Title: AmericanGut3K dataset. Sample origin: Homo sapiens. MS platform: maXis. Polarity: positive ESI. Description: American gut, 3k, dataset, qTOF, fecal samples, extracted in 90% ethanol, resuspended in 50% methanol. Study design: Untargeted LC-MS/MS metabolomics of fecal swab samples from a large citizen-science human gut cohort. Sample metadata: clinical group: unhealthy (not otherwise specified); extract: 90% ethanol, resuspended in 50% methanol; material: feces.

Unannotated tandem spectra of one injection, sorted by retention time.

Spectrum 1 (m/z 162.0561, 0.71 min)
data = [(89.0383,9),(103.0272,10),(110.0342,16),(113.0222,12),(131.9781,7),(144.0467,23),(151.0398,9),(162.0552,100)]

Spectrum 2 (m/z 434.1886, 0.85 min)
data = [(101.1071,7),(120.0798,7),(201.0774,11),(213.1059,8),(264.9735,10),(272.1414,11),(358.2289,8),(375.1588,8),(417.1592,9),(434.1922,100)]

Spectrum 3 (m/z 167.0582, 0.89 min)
data = [(84.9609,6),(103.0532,4),(107.0443,2),(110.0359,2),(120.0807,100),(121.0835,18),(125.9897,4),(131.0002,2),(131.0470,3),(167.0545,13)]

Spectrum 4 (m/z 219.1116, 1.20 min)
data = [(99.0687,40),(122.1025,19),(163.0091,26),(194.9453,35),(195.9781,27),(209.0566,32),(217.1005,86),(219.1078,100)]

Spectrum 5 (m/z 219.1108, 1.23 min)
data = [(129.9532,24),(139.9817,22),(149.0127,18),(167.0271,24),(193.0632,18),(195.0164,50),(195.9366,17),(214.7787,21),(217.1032,100),(219.1085,72)]

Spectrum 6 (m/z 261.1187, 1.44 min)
data = [(132.0986,73),(133.0370,66),(156.0976,68),(168.9773,100),(178.7990,73),(200.1088,64),(209.1307,77),(229.9904,77),(232.9282,73),(239.0434,68)]

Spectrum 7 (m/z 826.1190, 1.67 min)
data = [(188.0724,35),(205.0974,47),(311.9502,14),(397.8445,8),(477.9934,10),(540.0048,16),(591.4043,8),(622.0289,100),(623.0400,20),(694.9843,9)]

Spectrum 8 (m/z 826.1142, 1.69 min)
data = [(188.0756,12),(205.0979,23),(331.9530,9),(415.9739,9),(453.4958,11),(455.9919,11),(558.0187,9),(622.0283,100),(623.0353,28),(768.7252,8)]

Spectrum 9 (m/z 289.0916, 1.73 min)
data = [(162.0178,8),(171.0724,6),(225.9818,7),(231.1088,6),(237.9072,7),(261.0574,12),(270.2418,8),(271.2413,7),(287.1500,11),(289.0915,100)]

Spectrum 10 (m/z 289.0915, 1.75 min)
data = [(126.0407,8),(135.0428,9),(155.9023,8),(165.1013,9),(174.9130,8),(227.2023,22),(239.1167,8),(245.0682,14),(287.2223,8),(289.0888,100)]

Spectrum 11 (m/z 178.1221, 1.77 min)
data = [(89.0604,10),(119.0503,32),(128.0667,10),(149.0105,5),(159.0668,10),(159.1008,5),(167.0221,35),(178.1247,100)]

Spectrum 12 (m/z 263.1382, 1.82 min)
data = [(84.0463,6),(109.0645,4),(156.0771,4),(217.0411,4),(239.0343,4),(245.1282,4),(246.1170,4),(257.0364,4),(261.1300,100),(263.1356,22)]

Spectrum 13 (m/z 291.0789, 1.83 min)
data = [(195.0589,11),(201.1694,10),(208.0548,9),(220.0587,8),(221.0687,11),(226.1445,9),(231.0887,14),(239.0817,9),(289.0871,100),(291.0808,36)]

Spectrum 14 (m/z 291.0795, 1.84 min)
data = [(116.9651,4),(130.9727,5),(150.0509,5),(154.9428,6),(231.0915,7),(250.9754,5),(265.0947,6),(273.0983,5),(289.0878,100),(291.0815,77)]

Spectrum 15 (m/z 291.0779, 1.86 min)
data = [(107.0505,4),(185.1619,5),(219.0276,4),(221.0685,3),(231.0827,6),(239.0765,6),(249.0516,8),(265.0948,6),(289.0879,100),(291.0816,72)]

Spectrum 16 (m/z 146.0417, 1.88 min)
data = [(91.0236,39),(114.9953,24),(126.0430,51),(127.0399,23),(132.0287,26),(133.0090,32),(133.0329,100),(134.0277,20),(135.0455,22),(142.9860,22)]

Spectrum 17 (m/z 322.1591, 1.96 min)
data = [(108.0721,5),(182.0843,4),(199.0973,4),(274.1264,4),(301.0752,5),(303.1417,100),(304.1431,23),(305.1531,7),(319.1063,5),(322.1566,34)]

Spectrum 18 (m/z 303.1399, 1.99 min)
data = [(117.9875,7),(121.1003,7),(149.0642,7),(158.1161,13),(184.0586,7),(189.1045,9),(241.0092,6),(274.8524,9),(299.9145,9),(303.1415,100)]

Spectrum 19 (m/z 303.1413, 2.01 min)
data = [(123.0810,5),(137.0425,5),(145.9954,5),(171.1382,6),(217.1038,5),(230.0703,5),(260.9863,5),(263.0865,6),(265.9781,5),(303.1418,100)]

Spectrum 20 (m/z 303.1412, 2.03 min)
data = [(98.0624,11),(114.0644,7),(122.0609,9),(134.0893,7),(206.0161,8),(239.0154,14),(280.1578,7),(282.0733,10),(301.1179,8),(303.1409,100)]

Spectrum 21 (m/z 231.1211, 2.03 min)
data = [(78.9085,12),(92.0545,9),(97.9945,8),(139.0528,8),(148.0903,7),(175.0690,6),(190.0908,7),(202.0626,8),(220.0480,10),(231.1205,100)]

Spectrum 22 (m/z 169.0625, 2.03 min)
data = [(131.0027,11),(133.0669,10),(143.0011,6),(146.0672,13),(160.0582,100),(169.0621,12)]

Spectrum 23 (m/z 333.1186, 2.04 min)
data = [(143.0063,4),(151.0898,4),(177.0441,5),(187.1395,4),(249.0631,4),(278.9853,7),(289.1026,4),(317.1248,7),(324.7226,4),(333.1147,100)]

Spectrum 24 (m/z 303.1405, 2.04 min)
data = [(107.0848,8),(138.1351,7),(152.0835,7),(162.0085,12),(171.0777,8),(218.7464,7),(267.0312,10),(287.1323,10),(301.1278,12),(303.1397,100)]

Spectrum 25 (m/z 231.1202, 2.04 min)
data = [(81.0732,9),(142.0654,8),(146.0686,9),(151.0542,7),(156.0498,8),(188.9207,9),(192.9985,6),(195.0423,6),(202.0483,8),(231.1205,100)]

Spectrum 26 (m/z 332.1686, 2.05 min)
data = [(131.0728,22),(148.0981,28),(166.0830,19),(187.0516,20),(227.2008,51),(231.0863,21),(260.0645,20),(280.0208,21),(317.1197,19),(332.1638,100)]

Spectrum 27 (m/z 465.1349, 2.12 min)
data = [(81.0703,6),(177.1291,8),(205.8854,6),(228.1484,6),(287.9446,6),(309.0833,6),(340.3222,9),(343.0504,6),(360.3673,7),(465.1402,100)]

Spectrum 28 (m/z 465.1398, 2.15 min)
data = [(152.1258,8),(178.0637,8),(261.1075,8),(271.7377,7),(382.7542,8),(385.1194,7),(390.0828,7),(402.1793,10),(463.1302,12),(465.1404,100)]

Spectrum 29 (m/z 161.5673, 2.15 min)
data = [(87.0434,7),(88.9911,6),(113.0372,9),(118.9995,12),(124.0449,7),(126.0451,42),(135.0484,12),(139.0515,67),(141.0419,6),(148.0563,100)]

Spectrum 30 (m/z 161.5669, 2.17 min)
data = [(113.0362,10),(126.0448,40),(127.0153,9),(135.0488,19),(137.0117,14),(139.0534,100),(145.0175,11),(148.0582,43),(149.0636,7),(160.0285,6)]

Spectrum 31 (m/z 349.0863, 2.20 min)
data = [(119.0488,11),(140.1048,11),(151.0983,12),(181.1437,11),(198.8047,21),(199.1731,14),(221.0805,21),(261.0714,11),(331.1752,13),(349.0866,100)]

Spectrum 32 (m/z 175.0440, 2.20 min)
data = [(116.0033,6),(126.0437,8),(135.0465,10),(155.0437,34),(169.9501,9),(175.0463,100)]

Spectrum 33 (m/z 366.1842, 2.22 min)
data = [(174.0949,6),(240.1837,6),(260.9107,7),(288.8676,7),(321.1241,7),(347.1684,100),(348.1716,19),(349.1684,15),(364.1324,7),(366.1830,46)]

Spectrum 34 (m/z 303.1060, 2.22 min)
data = [(144.1015,6),(149.1373,7),(161.0075,6),(168.0555,7),(205.0675,6),(228.8121,8),(239.0336,8),(259.0906,9),(301.1208,7),(303.1089,100)]

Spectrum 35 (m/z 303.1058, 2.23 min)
data = [(86.0939,8),(148.0670,9),(160.0547,10),(180.0648,9),(217.0360,11),(221.0789,9),(231.0742,8),(284.1805,15),(301.1422,10),(303.1029,100)]

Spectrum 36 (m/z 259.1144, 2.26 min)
data = [(172.0416,6),(184.9953,8),(194.9829,15),(202.9903,7),(219.1456,8),(241.1037,5),(243.1368,6),(253.0605,6),(257.2711,7),(259.1143,100)]

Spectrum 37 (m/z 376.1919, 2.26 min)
data = [(121.0970,19),(135.1138,29),(163.0998,24),(185.1225,26),(229.0689,22),(314.0571,23),(319.1409,28),(331.1385,24),(339.0078,24),(376.1922,100)]

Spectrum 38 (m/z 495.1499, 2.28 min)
data = [(157.0755,7),(177.0204,5),(209.0296,5),(341.1555,6),(369.1890,7),(375.1931,13),(424.2766,5),(428.9594,6),(493.1462,6),(495.1509,100)]

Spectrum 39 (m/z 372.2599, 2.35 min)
data = [(89.0609,15),(103.0367,5),(133.0854,36),(177.1124,16),(309.1559,8),(327.2009,71),(328.2061,16),(337.1557,9),(341.1851,9),(372.2612,100)]

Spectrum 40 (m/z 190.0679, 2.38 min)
data = [(117.0416,4),(126.0423,11),(132.0296,3),(139.0148,3),(139.0526,11),(148.0546,6),(161.0640,42),(168.0517,11),(181.0397,7),(190.0682,100)]

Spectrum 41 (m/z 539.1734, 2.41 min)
data = [(218.9712,4),(305.9056,4),(391.1910,4),(419.2023,4),(419.2347,4),(437.2334,4),(438.2430,6),(537.1670,14),(537.2061,8),(539.1741,100)]

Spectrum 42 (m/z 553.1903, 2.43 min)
data = [(351.1312,7),(417.2014,7),(445.6869,8),(452.1558,7),(499.6113,7),(534.2618,9),(536.2684,7),(539.2520,8),(551.1704,8),(553.1899,100)]

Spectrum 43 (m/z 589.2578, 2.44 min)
data = [(129.0988,10),(355.1343,8),(393.2136,9),(419.2398,15),(437.2351,11),(465.4469,9),(499.1895,10),(505.2385,11),(533.6561,8),(589.2555,100)]

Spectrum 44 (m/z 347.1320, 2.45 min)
data = [(90.0631,9),(151.0904,8),(185.1042,9),(203.0757,10),(244.1540,13),(253.0619,9),(331.1241,12),(332.0808,9),(345.1480,31),(347.1339,100)]

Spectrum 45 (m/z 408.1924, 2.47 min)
data = [(305.1579,5),(319.1371,7),(363.1647,15),(364.1687,7),(408.1932,100)]

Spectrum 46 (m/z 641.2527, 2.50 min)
data = [(89.0596,20),(133.0859,28),(134.0902,2),(156.0114,12),(177.1115,12),(221.1396,3),(271.0312,14),(371.2275,100),(372.2300,14),(373.2330,2)]

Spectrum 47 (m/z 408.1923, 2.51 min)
data = [(349.1831,52),(350.1869,9),(408.1921,100)]

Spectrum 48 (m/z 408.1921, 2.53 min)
data = [(349.1836,52),(350.1861,10),(408.1928,100)]

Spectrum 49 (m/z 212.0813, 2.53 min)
data = [(126.0433,5),(133.1039,7),(139.0544,14),(147.1180,4),(148.0574,4),(161.0645,24),(168.0533,4),(183.0795,33),(207.0576,10),(212.0828,100)]

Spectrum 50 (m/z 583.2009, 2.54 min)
data = [(149.0951,4),(211.0475,4),(301.0775,5),(405.0726,4),(417.0260,4),(431.0836,4),(463.2587,12),(464.2469,5),(567.2711,4),(583.2014,100)]

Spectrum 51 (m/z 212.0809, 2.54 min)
data = [(126.0448,6),(137.0078,7),(161.0672,25),(164.9985,7),(174.0738,7),(183.0764,26),(189.0764,7),(207.0628,7),(209.0452,5),(212.0792,100)]

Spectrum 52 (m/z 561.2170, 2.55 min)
data = [(159.1210,6),(293.0122,14),(295.0096,5),(328.1650,5),(335.0880,5),(385.0400,5),(481.2641,100),(482.2708,21),(483.2611,8),(559.2383,17)]

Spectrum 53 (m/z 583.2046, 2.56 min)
data = [(124.0884,11),(143.0915,8),(463.2520,36),(469.1837,12),(476.6686,10),(481.2644,10),(483.2649,11),(567.2689,19),(580.2522,10),(583.2060,100)]

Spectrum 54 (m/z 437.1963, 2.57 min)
data = [(299.1631,12),(319.1376,23),(349.1864,17),(363.1589,16),(364.8712,13),(367.1009,12),(378.1742,13),(379.1989,11),(418.6552,11),(435.2207,100)]

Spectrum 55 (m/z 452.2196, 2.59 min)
data = [(205.9668,2),(305.1548,3),(306.1581,2),(349.1823,3),(363.1664,2),(367.2972,2),(407.1928,7),(452.2164,100)]

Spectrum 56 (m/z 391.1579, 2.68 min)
data = [(89.0549,6),(133.0850,9),(149.0233,8),(319.1345,9),(320.1339,7),(343.2704,6),(372.2258,10),(389.1435,8),(389.1729,10),(391.1563,100)]

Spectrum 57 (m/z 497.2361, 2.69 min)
data = [(495.2412,100),(497.2365,69)]

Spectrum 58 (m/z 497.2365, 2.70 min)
data = [(437.2333,3),(495.2416,100),(497.2362,57)]

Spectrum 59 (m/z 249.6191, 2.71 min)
data = [(148.0562,10),(161.0649,24),(163.0270,19),(181.0395,22),(183.0776,30),(196.0857,15),(205.0909,41),(207.0548,45),(227.1053,100),(233.0696,15)]

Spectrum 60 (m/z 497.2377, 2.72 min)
data = [(437.2357,11),(438.2406,2),(495.2414,100),(497.2394,14)]

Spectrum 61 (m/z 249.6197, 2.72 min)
data = [(161.0650,36),(163.0279,38),(174.0738,18),(183.0753,15),(189.0432,15),(205.0906,30),(207.0530,53),(225.0659,14),(227.1037,100),(233.0729,15)]

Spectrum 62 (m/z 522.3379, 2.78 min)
data = [(89.0597,38),(133.0860,41),(177.1121,21),(221.1387,7),(271.1307,5),(503.3066,100),(504.3102,20),(505.3104,5),(520.3333,84),(522.3395,5)]

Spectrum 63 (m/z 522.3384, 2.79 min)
data = [(89.0596,40),(133.0859,46),(177.1121,22),(221.1381,8),(265.1654,4),(503.3062,100),(504.3101,23),(505.3112,5),(520.3328,93),(522.3381,5)]

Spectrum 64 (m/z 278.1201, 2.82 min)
data = [(89.0584,7),(100.0831,5),(155.0427,6),(161.0628,5),(174.0739,11),(183.0765,18),(205.0383,7),(227.1067,18),(249.1224,12),(278.1208,100)]

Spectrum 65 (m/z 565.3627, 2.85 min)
data = [(87.0445,5),(89.0595,45),(133.0859,59),(177.1125,23),(221.1395,7),(265.1644,4),(547.3330,100),(548.3367,28),(549.3381,5),(565.3618,42)]

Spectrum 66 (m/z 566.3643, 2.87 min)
data = [(87.0442,3),(89.0596,34),(133.0859,34),(177.1120,14),(221.1388,5),(547.3326,67),(548.3357,17),(549.3387,3),(564.3589,100),(566.3652,5)]

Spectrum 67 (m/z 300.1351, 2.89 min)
data = [(146.0410,46),(163.0360,9),(177.0392,11),(196.0860,21),(221.0789,10),(227.1064,14),(249.1144,15),(257.1044,17),(271.1361,12),(300.1346,100)]

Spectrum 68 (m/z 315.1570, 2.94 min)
data = [(163.0288,5),(183.0775,4),(196.0849,4),(207.0548,7),(218.1012,5),(251.0788,8),(271.1299,3),(277.0939,4),(293.1437,12),(315.1568,100)]

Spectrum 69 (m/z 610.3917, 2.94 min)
data = [(87.0441,3),(89.0597,28),(133.0860,27),(177.1125,11),(221.1372,3),(591.3586,47),(592.3611,14),(593.3648,3),(608.3849,100),(610.3909,7)]

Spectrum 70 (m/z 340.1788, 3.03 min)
data = [(89.0611,2),(133.0849,1),(175.0782,1),(177.1184,1),(207.0543,1),(286.1485,1),(329.6879,1),(337.1697,1),(338.1675,3),(340.1794,100)]

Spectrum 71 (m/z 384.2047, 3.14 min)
data = [(89.0596,6),(133.0855,7),(144.0778,4),(166.0902,5),(188.1037,4),(210.1165,2),(373.2173,2),(381.6993,3),(382.1961,4),(384.2053,100)]

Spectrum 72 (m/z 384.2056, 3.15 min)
data = [(89.0593,9),(133.0858,6),(144.0768,4),(166.0910,5),(177.1135,2),(188.1036,4),(373.7142,2),(381.6975,6),(382.1989,4),(384.2055,100)]

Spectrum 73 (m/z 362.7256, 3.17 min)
data = [(80.0546,16),(89.0594,100),(102.0686,17),(124.0817,18),(133.0857,82),(146.0943,10),(155.0984,19),(177.1125,39),(199.1278,8),(221.1412,10)]

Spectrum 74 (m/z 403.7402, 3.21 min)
data = [(89.0597,93),(133.0858,100),(144.0770,35),(166.0918,48),(177.1126,46),(188.1039,48),(210.1170,30),(221.1366,12),(232.1297,22),(395.2269,51)]

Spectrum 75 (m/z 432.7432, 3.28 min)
data = [(89.0596,100),(103.0377,53),(133.0859,96),(166.0912,26),(173.0817,44),(177.1147,68),(188.1034,44),(232.1321,44),(239.1173,27),(424.2315,30)]

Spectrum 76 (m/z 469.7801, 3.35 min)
data = [(89.0592,95),(133.0856,100),(144.0780,32),(166.0905,34),(177.1118,57),(188.1045,35),(210.1188,19),(221.1416,19),(232.1300,18),(461.2649,51)]

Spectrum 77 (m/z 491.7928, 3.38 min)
data = [(89.0598,79),(133.0856,97),(144.0769,33),(166.0900,38),(177.1117,47),(188.1040,44),(210.1169,46),(232.1303,32),(483.2804,100),(491.7892,31)]

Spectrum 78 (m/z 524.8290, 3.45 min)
data = [(89.0597,97),(133.0857,100),(155.1003,13),(166.0923,18),(177.1121,57),(188.1038,29),(210.1149,12),(221.1381,34),(232.1313,15),(523.2757,68)]

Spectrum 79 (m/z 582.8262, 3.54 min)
data = [(89.0601,43),(133.0872,37),(177.1122,25),(221.1362,13),(232.1313,11),(571.3305,23),(571.8344,14),(579.8396,28),(580.3436,14),(582.8245,100)]

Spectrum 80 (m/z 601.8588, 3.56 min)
data = [(89.0601,46),(133.0860,55),(144.0769,15),(177.1101,31),(276.1578,20),(590.8663,24),(591.3745,16),(593.3452,40),(593.8456,27),(601.8580,100)]

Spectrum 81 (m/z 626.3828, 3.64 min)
data = [(89.0597,22),(133.0859,22),(177.1129,19),(199.1252,8),(221.1389,10),(245.9396,7),(247.9346,8),(265.1651,8),(623.0308,100),(624.0312,28)]

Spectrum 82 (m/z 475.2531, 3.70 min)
data = [(89.0601,13),(133.0858,11),(144.0769,4),(166.0912,7),(177.1116,5),(188.1055,4),(210.1165,4),(221.1364,4),(232.1323,3),(475.2519,100)]

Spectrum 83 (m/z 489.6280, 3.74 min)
data = [(80.0546,14),(89.0593,89),(133.0857,100),(144.0791,25),(166.0899,38),(177.1120,43),(188.1046,27),(210.1180,15),(221.1402,19),(319.1356,15)]

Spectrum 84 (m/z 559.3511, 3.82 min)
data = [(89.0594,12),(215.1283,100),(216.1321,16),(259.1543,15),(303.1827,12),(523.3123,22),(541.3235,28),(557.3069,19),(557.6492,19),(559.3524,20)]

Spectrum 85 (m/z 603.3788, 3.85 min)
data = [(89.0593,7),(133.0848,10),(215.1278,100),(216.1315,11),(259.1541,15),(303.1811,14),(567.3354,19),(585.3476,16),(586.3505,7),(603.3776,22)]

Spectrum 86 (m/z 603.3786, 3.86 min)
data = [(89.0598,11),(133.0857,7),(215.1285,100),(216.1311,15),(259.1541,13),(303.1775,12),(567.3380,13),(585.3498,19),(586.3497,7),(603.3787,22)]

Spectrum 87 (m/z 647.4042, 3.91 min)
data = [(89.0605,10),(133.0858,15),(215.1280,100),(216.1316,11),(259.1543,25),(303.1811,19),(347.2060,8),(611.3621,14),(629.3723,15),(647.4078,28)]

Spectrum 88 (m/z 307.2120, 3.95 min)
data = [(121.0132,17),(137.0081,21),(153.0048,27),(155.0200,23),(171.0138,71),(173.0162,14),(223.1198,39),(239.1140,17),(240.1128,18),(307.2136,100)]

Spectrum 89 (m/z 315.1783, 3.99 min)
data = [(87.1039,6),(101.0629,5),(112.0664,4),(147.0990,5),(169.0821,5),(213.1234,5),(229.1201,6),(257.1282,5),(302.1458,5),(315.1764,100)]

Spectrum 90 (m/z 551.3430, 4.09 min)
data = [(89.0612,25),(133.0877,8),(155.0988,17),(168.1109,7),(177.1125,10),(199.1323,100),(200.1344,7),(548.3143,16),(549.2542,7),(549.3123,9)]

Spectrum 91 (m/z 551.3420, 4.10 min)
data = [(87.0414,8),(89.0611,19),(115.0764,5),(133.0858,15),(137.0584,5),(177.1142,11),(199.1329,100),(200.1367,10),(201.1396,5),(548.3021,19)]

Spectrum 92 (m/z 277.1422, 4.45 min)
data = [(84.0802,8),(99.0774,7),(133.1004,7),(155.0709,11),(166.0763,8),(219.0611,9),(234.9417,8),(257.0873,8),(261.1745,10),(277.1390,100)]

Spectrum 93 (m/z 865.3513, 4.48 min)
data = [(124.0835,7),(459.1969,9),(522.2050,6),(641.2852,9),(860.5137,6),(862.0485,6),(862.3438,7),(863.3954,13),(863.4608,8),(865.3455,100)]

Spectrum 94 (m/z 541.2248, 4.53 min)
data = [(121.1040,22),(133.0859,18),(159.1190,20),(177.1125,17),(188.0994,17),(219.1423,13),(421.1852,30),(481.2063,30),(539.2157,22),(541.2236,100)]

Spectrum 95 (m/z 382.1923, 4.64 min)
data = [(121.1015,38),(123.0799,11),(161.1335,16),(201.1236,11),(261.1425,15),(263.1256,10),(321.1652,71),(322.1707,24),(323.1459,13),(382.1930,100)]

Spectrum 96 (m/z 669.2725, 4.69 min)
data = [(89.0607,15),(133.0843,17),(171.1429,15),(177.1170,14),(221.1358,12),(429.1945,14),(549.2289,20),(609.2493,39),(667.4286,14),(669.2755,100)]

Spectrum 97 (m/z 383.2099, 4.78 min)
data = [(91.0532,8),(119.0867,14),(133.1006,9),(203.1438,15),(225.0070,9),(261.1429,14),(262.1533,9),(263.1666,11),(321.1703,34),(381.1903,100)]

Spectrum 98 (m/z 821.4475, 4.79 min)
data = [(197.1203,11),(215.1343,11),(275.2293,11),(356.1347,11),(362.2408,11),(667.3209,14),(705.3038,11),(819.3494,12),(819.4871,16),(821.4521,100)]

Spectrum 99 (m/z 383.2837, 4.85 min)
data = [(171.1381,100),(172.1409,12),(365.2530,10)]

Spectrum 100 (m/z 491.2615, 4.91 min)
data = [(121.0648,2),(181.1267,2),(253.1266,2),(268.1404,2),(395.2382,6),(401.2202,3),(445.2490,3),(446.2491,2),(489.2673,100),(491.2608,87)]

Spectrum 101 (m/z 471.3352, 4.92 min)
data = [(133.0857,3),(171.1382,100),(172.1418,13),(453.3062,20),(454.3098,6),(471.3341,4)]

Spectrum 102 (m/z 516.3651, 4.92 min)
data = [(89.0595,4),(133.0851,5),(171.1381,100),(172.1418,11),(177.1126,2),(497.3322,19),(498.3356,5),(514.3583,24)]

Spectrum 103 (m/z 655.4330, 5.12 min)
data = [(98.9857,9),(147.1192,9),(325.2547,44),(326.2570,16),(353.2444,14),(371.2581,100),(372.2628,21),(389.2693,45),(390.2723,16),(655.4313,18)]

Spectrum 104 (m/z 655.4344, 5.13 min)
data = [(325.2542,26),(326.2523,9),(343.1300,12),(353.2484,12),(357.1466,16),(371.2569,100),(372.2618,31),(389.2693,43),(653.2760,15),(655.4260,18)]

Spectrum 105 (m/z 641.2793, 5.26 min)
data = [(199.1473,22),(259.1724,17),(325.2531,9),(519.2595,13),(521.2340,15),(579.2803,16),(581.2576,23),(582.2565,9),(639.2997,85),(641.2797,100)]

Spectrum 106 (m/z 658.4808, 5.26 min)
data = [(89.0584,9),(117.0909,100),(133.0855,22),(149.1350,9),(172.1237,10),(175.1327,53),(176.1298,8),(233.1791,26),(291.2249,15),(292.2164,10)]

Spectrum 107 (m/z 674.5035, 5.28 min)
data = [(87.0438,42),(117.0944,47),(133.0852,53),(157.1037,44),(197.1488,39),(259.1658,38),(317.2073,40),(357.1454,51),(375.2357,43),(674.5096,100)]

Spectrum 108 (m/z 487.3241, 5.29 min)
data = [(81.0697,9),(102.0721,10),(133.1024,9),(145.1022,16),(174.1364,9),(247.1697,19),(442.1936,11),(444.1500,13),(485.3040,9),(487.3254,100)]

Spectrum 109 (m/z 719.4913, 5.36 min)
data = [(339.2678,5),(357.2791,100),(358.2823,24),(359.2857,3),(373.2749,3),(375.2886,11),(410.3287,3)]

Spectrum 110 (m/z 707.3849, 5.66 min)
data = [(89.0598,26),(177.1125,13),(371.1652,19),(385.1853,24),(585.3167,18),(619.4193,11),(704.4499,12),(705.3704,12),(705.4304,18),(707.3868,100)]

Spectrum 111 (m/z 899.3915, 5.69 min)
data = [(207.1154,7),(337.2278,6),(599.2899,9),(837.3824,18),(839.3753,27),(840.3853,7),(896.0236,8),(897.4145,56),(897.5153,7),(899.3984,100)]

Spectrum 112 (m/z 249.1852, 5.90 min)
data = [(98.0698,6),(107.0687,11),(119.0852,7),(137.0593,8),(149.1351,7),(177.1625,17),(181.9896,6),(193.1253,9),(220.8805,6),(249.1867,100)]

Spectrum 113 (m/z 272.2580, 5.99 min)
data = [(93.0722,5),(109.0965,7),(135.1185,7),(145.0999,6),(161.1370,10),(187.1479,6),(213.2360,8),(230.2469,65),(231.2557,6),(272.2606,100)]

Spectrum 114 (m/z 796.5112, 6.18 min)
data = [(89.0591,2),(133.0860,3),(177.1122,2),(227.2003,1),(595.3306,2),(792.5598,2),(793.4772,5),(793.9815,4),(794.4832,2),(796.5119,100)]

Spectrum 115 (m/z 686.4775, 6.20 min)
data = [(89.0596,6),(133.0859,8),(177.1123,5),(221.1383,2),(227.2011,100),(228.2044,15),(359.2794,3),(686.4767,5)]

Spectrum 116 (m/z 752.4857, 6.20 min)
data = [(89.0593,2),(133.0858,2),(177.1126,2),(551.3032,3),(752.4858,100)]

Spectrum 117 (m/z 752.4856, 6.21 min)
data = [(89.0590,2),(133.0862,3),(177.1135,1),(227.2008,2),(228.2036,1),(551.3074,2),(752.4855,100)]

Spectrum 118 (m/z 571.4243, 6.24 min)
data = [(89.0597,4),(133.0860,5),(177.1126,3),(227.2010,100),(228.2044,18),(553.3946,16),(554.3986,5),(571.4244,10)]
